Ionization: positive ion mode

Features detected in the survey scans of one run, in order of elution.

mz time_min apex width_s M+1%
113.010 9.88 1.3e1 4 -
110.020 9.89 2.6e1 7 -
115.969 9.89 2.1e1 6 -
128.950 9.89 4.9e1 21 -
111.521 9.91 2.3e1 29 -
186.962 9.97 3.6e1 3 -
158.001 9.97 3.0e1 11 -
139.988 9.99 3.2e1 20 -
115.961 9.99 2.2e1 4 -
159.968 10.00 1.4e1 3 -
241.888 10.00 1.6e1 4 -
460.269 10.02 5.8e1 7 39
113.966 10.02 5.6e1 13 -
416.227 10.02 2.1e1 3 -
112.516 10.05 1.3e1 9 -
154.991 10.06 2.0e1 11 -
416.208 10.09 2.0e1 7 -
186.957 10.11 3.8e1 9 -
184.988 10.11 1.9e1 16 -
241.885 10.11 1.6e1 4 -
158.004 10.13 2.8e1 16 -
112.520 10.13 1.3e1 4 -
115.965 10.14 2.1e1 9 -
135.117 10.14 2.0e1 4 -
318.298 10.16 4.7e1 10 -
169.978 10.16 1.5e1 5 -
111.979 10.16 1.3e1 8 -
100.508 10.17 2.7e1 7 -
182.981 10.18 1.6e1 5 -
130.007 10.19 1.4e1 9 -
346.295 10.20 6.7e1 12 -
135.118 10.21 3.2e1 4 -
297.240 10.22 2.2e1 6 -
337.235 10.22 5.0e1 12 -
338.235 10.22 1.4e1 5 -
360.308 10.23 6.3e1 7 -
390.324 10.23 4.8e1 4 -
734.288 10.23 1.3e1 4 -
360.313 10.24 6.8e1 7 -
368.143 10.25 4.7e1 7 -
705.325 10.25 4.5e1 5 -
704.329 10.25 3.4e1 8 -
706.808 10.25 1.9e1 6 -
366.143 10.26 4.7e1 6 -
191.180 10.26 3.2e1 9 -
704.820 10.26 2.7e1 5 -
571.242 10.26 2.6e1 8 -
705.845 10.26 2.4e1 5 -
366.651 10.26 2.3e1 3 -
678.376 10.26 1.9e1 7 -
515.317 10.27 3.2e1 7 -
733.289 10.27 2.6e1 6 -
154.988 10.27 2.4e1 5 -
243.210 10.27 2.0e1 3 -
366.149 10.28 5.0e1 8 -
732.293 10.28 2.7e1 7 -
391.313 10.30 2.4e1 4 -
113.964 10.31 4.7e1 14 -
100.506 10.32 2.5e1 5 -
184.989 10.32 2.0e1 4 -
113.016 10.32 1.3e1 11 -
381.261 10.33 6.6e1 11 -
341.270 10.33 3.2e1 5 -
151.095 10.33 2.1e1 4 -
241.885 10.33 1.6e1 5 -
285.121 10.33 1.5e1 4 -
140.997 10.33 1.3e1 3 -
141.962 10.34 4.6e1 10 -
448.356 10.34 2.5e1 5 12
100.510 10.35 2.9e1 5 -
420.333 10.37 2.3e1 4 -
425.290 10.37 2.1e1 3 -
701.317 10.38 2.8e1 5 -
733.298 10.38 2.0e1 5 -
705.826 10.38 1.9e1 7 -
704.823 10.38 1.9e1 5 -
569.246 10.39 2.6e1 10 -
571.233 10.39 2.3e1 7 -
158.005 10.39 2.1e1 14 -
341.264 10.39 1.4e1 4 -
368.654 10.39 1.3e1 5 -
405.338 10.40 2.7e1 3 -
677.376 10.40 2.7e1 5 -
130.967 10.41 4.0e1 43 -
695.392 10.41 3.9e1 6 -
701.344 10.41 2.7e1 5 -
573.249 10.41 1.4e1 3 -
157.999 10.42 1.7e1 6 -
521.250 10.43 2.9e1 6 -
113.964 10.44 5.1e1 5 -
128.951 10.44 3.8e1 9 -
412.204 10.44 1.9e1 5 -
492.267 10.46 3.7e1 10 -
452.240 10.46 2.3e1 4 -
477.284 10.47 4.8e1 3 -
241.890 10.48 1.5e1 4 -
139.988 10.49 3.2e1 6 -
115.967 10.49 1.9e1 2 -
112.514 10.50 1.4e1 9 -
285.114 10.50 1.3e1 3 -
515.319 10.52 6.0e1 6 -
368.142 10.52 5.0e1 5 -
704.814 10.52 2.8e1 6 -
569.239 10.52 2.3e1 3 -
569.229 10.53 1.9e1 6 -
728.279 10.53 1.5e1 4 60
113.013 10.53 1.5e1 3 -
337.257 10.53 1.4e1 4 -
1044.024 10.53 1.3e1 4 -
705.323 10.54 6.3e1 6 61
715.319 10.54 3.1e1 8 -
358.156 10.54 1.5e1 5 -
659.367 10.55 4.4e1 8 -
595.279 10.55 4.2e1 13 -
571.231 10.55 1.3e1 6 -
367.148 10.55 7.1e1 11 -
497.303 10.56 4.6e1 2 42
293.211 10.56 4.2e1 7 -
336.265 10.57 3.1e1 12 -
706.815 10.57 1.9e1 5 -
571.250 10.57 1.7e1 4 -
367.649 10.58 3.5e1 8 -
355.275 10.58 2.3e1 3 -
293.215 10.60 3.3e1 4 -
184.986 10.60 2.0e1 6 -
169.977 10.60 1.7e1 9 -
497.314 10.60 4.5e1 7 -
112.959 10.60 1.6e1 6 -
139.990 10.61 2.7e1 6 -
111.984 10.61 1.8e1 8 -
285.123 10.62 1.4e1 5 -
115.968 10.63 2.1e1 6 -
262.226 10.63 1.8e1 6 -
368.146 10.64 3.4e1 4 -
722.435 10.65 2.0e1 3 -
367.145 10.65 7.1e1 4 -
275.199 10.65 3.8e1 5 -
569.229 10.65 1.9e1 8 -
705.331 10.66 4.3e1 4 -
715.333 10.66 2.3e1 6 -
368.650 10.66 1.4e1 4 -
286.624 10.66 1.4e1 5 -
111.520 10.67 2.4e1 36 -
143.968 10.67 1.7e1 6 -
286.126 10.69 1.6e1 5 -
355.277 10.70 2.1e1 4 -
577.282 10.70 2.0e1 4 -
702.334 10.70 1.5e1 4 -
450.226 10.71 1.3e1 3 -
617.242 10.72 1.9e1 7 -
158.004 10.74 2.2e1 9 -
521.291 10.75 2.6e1 4 -
139.985 10.76 3.0e1 4 -
111.523 10.76 2.1e1 5 -
141.000 10.76 1.9e1 5 -
492.267 10.77 4.9e1 8 -
154.992 10.78 1.5e1 6 -
100.508 10.82 2.8e1 32 -
169.977 10.82 1.4e1 10 -
113.966 10.83 5.1e1 8 -
184.986 10.83 2.3e1 3 -
113.962 10.85 5.3e1 4 -
113.013 10.87 1.5e1 13 -
141.959 10.88 4.8e1 8 -
130.008 10.88 1.5e1 22 -
111.982 10.89 2.0e1 8 -
577.277 10.91 5.8e1 3 -
111.519 10.91 2.3e1 8 -
331.141 10.93 2.5e1 3 -
158.004 10.93 2.5e1 10 -
348.141 10.94 2.2e1 3 -
113.965 10.96 5.5e1 33 -
141.961 10.97 4.8e1 18 -
186.956 10.97 3.0e1 5 -
333.135 10.99 3.0e1 3 -
331.128 10.99 1.8e1 4 -
577.274 11.00 4.9e1 9 -
346.231 11.01 1.4e1 3 -
184.991 11.02 3.0e1 5 -
128.952 11.03 3.6e1 10 -
348.133 11.03 1.7e1 5 -
115.965 11.04 2.4e1 36 -
559.168 11.04 2.9e1 7 -
558.160 11.06 3.6e1 3 -
529.219 11.06 1.4e1 4 -
528.225 11.07 1.3e1 8 -
488.249 11.08 3.4e1 7 -
351.142 11.08 2.0e1 5 -
130.007 11.08 1.4e1 5 -
469.231 11.09 5.3e1 9 -
139.988 11.09 3.5e1 12 -
561.161 11.09 2.7e1 4 -
506.248 11.09 3.6e1 4 -
111.520 11.09 2.4e1 28 -
182.979 11.10 1.9e1 6 -
563.171 11.10 1.7e1 2 -
302.982 11.10 1.5e1 5 -
527.232 11.11 5.3e1 13 -
130.966 11.11 3.1e1 22 -
113.016 11.12 1.4e1 21 -
291.202 11.15 2.2e1 5 -
1010.503 11.17 1.5e1 5 -
558.166 11.18 3.9e1 11 -
392.178 11.18 1.3e1 7 -
480.299 11.19 5.2e1 14 -
240.102 11.20 3.1e1 7 -
619.264 11.20 2.8e1 4 -
1009.508 11.20 2.4e1 5 -
502.326 11.20 2.2e1 6 -
494.331 11.21 2.4e1 5 -
335.152 11.21 2.1e1 3 -
112.517 11.21 2.0e1 22 -
620.257 11.21 1.7e1 5 -
158.003 11.21 1.5e1 6 -
487.237 11.22 6.7e1 3 -
128.951 11.22 3.2e1 19 -
412.211 11.23 3.9e1 10 -
637.184 11.23 3.3e1 4 -
288.629 11.23 2.4e1 12 -
983.530 11.23 2.4e1 5 -
561.268 11.24 5.7e1 4 32
633.193 11.24 5.3e1 5 -
186.962 11.25 3.2e1 4 -
547.297 11.25 2.1e1 4 -
291.193 11.26 2.0e1 6 -
632.188 11.26 4.1e1 10 -
635.197 11.27 6.3e1 13 -
633.203 11.27 5.2e1 6 -
581.277 11.27 2.9e1 7 -
184.983 11.27 2.3e1 4 -
130.966 11.27 2.2e1 18 -
532.345 11.28 5.4e1 4 -
560.369 11.29 6.3e1 4 -
354.272 11.30 6.0e1 4 -
542.309 11.30 3.8e1 5 -
335.255 11.31 4.9e1 7 -
241.889 11.31 1.5e1 4 -
610.230 11.31 1.3e1 5 -
619.242 11.31 2.4e1 6 -
287.123 11.31 1.3e1 6 -
287.625 11.32 2.2e1 10 -
569.228 11.32 2.0e1 3 -
639.194 11.32 1.3e1 4 -
261.224 11.33 6.2e1 7 -
110.018 11.34 4.6e1 22 -
482.320 11.34 4.2e1 13 -
637.183 11.34 3.0e1 8 -
634.199 11.34 2.2e1 10 -
117.955 11.34 1.5e1 4 -
561.259 11.35 4.0e1 4 -
139.987 11.35 3.3e1 2 -
275.205 11.36 2.0e1 4 -
620.254 11.36 1.8e1 3 -
141.961 11.37 3.5e1 11 -
243.209 11.37 1.6e1 9 -
580.276 11.37 6.7e1 5 41
184.987 11.37 2.5e1 9 -
498.321 11.37 2.5e1 3 -
568.226 11.38 2.8e1 5 -
113.014 11.38 1.4e1 4 -
547.359 11.39 3.2e1 3 -
558.163 11.40 4.4e1 10 -
110.017 11.40 2.1e1 8 -
338.278 11.40 1.7e1 4 -
515.323 11.40 1.4e1 4 -
500.274 11.41 2.3e1 4 -
241.196 11.41 2.3e1 10 -
293.219 11.41 1.8e1 5 -
581.290 11.41 1.6e1 4 -
533.359 11.41 1.6e1 3 -
635.187 11.42 3.7e1 2 -
392.190 11.42 2.2e1 6 -
467.119 11.42 1.7e1 5 -
483.304 11.42 1.6e1 5 -
567.211 11.42 1.5e1 5 -
460.283 11.42 6.9e1 12 -
528.247 11.42 3.0e1 3 -
539.279 11.42 2.5e1 4 -
601.229 11.42 1.6e1 3 -
507.265 11.43 6.5e1 6 -
471.250 11.43 3.7e1 6 -
508.284 11.43 3.2e1 4 -
560.178 11.43 3.0e1 5 -
490.258 11.43 2.0e1 5 -
470.235 11.44 5.2e1 3 -
558.173 11.44 4.1e1 8 -
111.519 11.47 2.5e1 26 -
1065.429 11.47 2.1e1 3 -
498.299 11.47 1.5e1 4 -
541.766 11.47 1.3e1 5 -
984.544 11.48 5.3e1 9 -
412.202 11.48 5.2e1 6 43
997.624 11.48 5.2e1 9 -
540.750 11.48 2.3e1 4 -
412.212 11.48 6.0e1 10 -
527.243 11.48 5.4e1 5 -
259.206 11.48 4.4e1 11 -
998.601 11.48 2.7e1 9 -
289.126 11.48 1.6e1 9 -
559.162 11.49 2.5e1 5 -
278.626 11.49 1.4e1 5 -
471.240 11.51 4.2e1 5 -
526.260 11.51 2.0e1 7 -
572.238 11.52 2.1e1 4 -
470.240 11.53 4.9e1 4 -
523.745 11.53 2.9e1 5 -
413.217 11.53 2.3e1 6 -
637.185 11.53 2.1e1 3 -
1039.633 11.53 1.9e1 7 -
546.796 11.53 1.8e1 6 -
240.102 11.53 1.3e1 4 -
334.246 11.53 4.9e1 6 -
1077.487 11.53 3.1e1 8 -
1075.484 11.53 3.0e1 6 -
563.185 11.53 2.5e1 6 -
1082.494 11.53 1.4e1 9 -
511.243 11.54 2.9e1 6 -
229.046 11.54 2.7e1 5 -
985.556 11.54 2.4e1 5 -
1076.468 11.54 2.0e1 4 -
617.240 11.54 1.7e1 4 -
288.131 11.54 1.6e1 6 -
576.253 11.54 1.3e1 5 -
610.221 11.54 1.3e1 3 -
542.296 11.55 6.6e1 11 -
471.232 11.55 5.0e1 4 -
1056.601 11.55 3.5e1 5 -
262.226 11.55 3.4e1 4 -
1024.598 11.55 3.4e1 4 -
544.772 11.55 3.3e1 6 -
498.321 11.55 2.4e1 3 -
581.283 11.55 1.9e1 7 -
423.273 11.55 1.8e1 8 -
1040.642 11.55 1.5e1 6 -
1078.512 11.56 1.9e1 6 -
538.750 11.56 1.9e1 4 -
406.176 11.56 1.8e1 5 -
561.374 11.57 6.1e1 5 -
568.228 11.57 5.9e1 13 -
470.225 11.57 5.0e1 3 -
529.247 11.57 4.0e1 6 37
243.212 11.57 3.9e1 10 -
143.965 11.58 1.9e1 3 -
240.098 11.58 1.4e1 5 -
553.270 11.59 4.8e1 6 -
515.320 11.59 4.7e1 12 39
554.284 11.59 2.4e1 4 -
525.753 11.59 1.4e1 3 -
635.211 11.59 3.4e1 6 -
110.020 11.59 2.6e1 4 -
543.770 11.60 3.7e1 7 -
543.279 11.61 6.0e1 7 -
571.236 11.61 4.3e1 2 -
598.287 11.61 3.0e1 4 -
287.631 11.61 2.5e1 4 -
574.259 11.61 2.0e1 4 -
522.568 11.61 1.5e1 3 -
113.012 11.61 1.5e1 7 -
1054.604 11.61 1.4e1 4 -
112.519 11.61 1.4e1 3 -
619.266 11.62 3.9e1 4 -
287.128 11.62 2.0e1 12 -
562.377 11.62 2.0e1 5 -
453.247 11.62 1.9e1 6 -
143.960 11.62 1.6e1 3 -
554.266 11.62 1.6e1 2 -
569.227 11.63 5.0e1 9 -
635.195 11.63 3.6e1 12 -
406.185 11.63 2.1e1 8 -
543.271 11.64 6.3e1 3 -
186.961 11.64 2.5e1 3 -
184.981 11.64 2.4e1 7 -
637.191 11.64 2.0e1 7 -
111.983 11.65 1.6e1 7 -
539.291 11.66 4.3e1 3 -
113.964 11.66 3.7e1 3 -
158.004 11.66 1.6e1 5 -
263.240 11.66 1.3e1 3 -
596.292 11.68 1.4e1 5 -
583.416 11.68 1.3e1 3 -
573.222 11.69 1.6e1 4 -
286.123 11.70 2.4e1 9 -
309.024 11.70 2.1e1 5 -
243.209 11.70 3.1e1 3 -
617.234 11.70 1.6e1 3 -
580.297 11.71 3.1e1 4 -
140.999 11.72 2.1e1 4 -
158.001 11.72 1.8e1 6 -
130.966 11.72 1.8e1 10 -
523.278 11.73 5.8e1 11 -
139.988 11.74 4.0e1 14 -
158.962 11.75 6.0e1 22 -
130.969 11.75 2.3e1 8 -
141.964 11.76 4.2e1 13 -
184.982 11.76 2.4e1 5 -
186.963 11.77 2.9e1 5 -
139.987 11.79 4.7e1 13 -
112.517 11.79 2.1e1 14 -
154.992 11.79 1.7e1 4 -
158.006 11.80 2.1e1 5 -
